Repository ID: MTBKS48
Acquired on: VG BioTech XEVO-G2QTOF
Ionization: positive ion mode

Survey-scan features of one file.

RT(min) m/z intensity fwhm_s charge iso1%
6.26 557.376 1.0e2 280 - -
6.26 188.101 9.3e1 280 - -
6.78 89.505 5.8e2 342 - -
6.78 612.186 3.1e2 218 - -
6.78 167.980 2.7e2 467 - -
6.78 453.777 2.7e2 373 - -
6.78 198.005 1.8e2 311 - -
6.78 541.257 1.0e2 156 - -
7.29 588.247 2.6e2 280 - -
7.29 158.983 1.6e2 342 - -
7.29 390.003 1.2e2 218 - -
7.81 137.962 2.0e2 404 - -
7.81 143.032 1.5e2 311 - -
7.81 481.093 1.4e2 311 - -
7.81 494.238 1.4e2 280 - -
7.81 217.988 1.3e2 280 - -
7.81 557.110 7.6e1 249 - -
8.33 427.182 1.7e3 218 - -
8.33 226.051 5.8e2 529 - -
8.33 111.517 3.0e2 218 - -
8.33 156.987 2.7e2 156 - -
8.33 504.147 1.1e2 311 - -
8.33 1157.509 7.9e1 249 - -
8.85 114.092 2.2e2 311 - -
8.85 218.146 2.1e2 311 - -
8.85 283.100 2.0e2 218 - -
8.85 504.135 1.7e2 373 - -
8.85 323.129 8.3e1 249 - -
9.37 223.980 4.5e2 311 - -
9.37 595.227 3.7e2 404 - -
9.37 1169.433 2.9e2 280 - -
9.37 111.982 2.1e2 373 - -
9.89 111.017 3.1e3 311 - -
9.89 112.015 1.6e3 218 - -
9.89 90.505 6.6e2 124 - -
9.89 112.517 2.8e2 187 - -
9.89 91.504 2.4e2 280 - -
9.89 585.259 1.0e2 249 - -
10.41 111.520 3.9e2 467 - -
10.41 170.092 3.4e2 93 - -
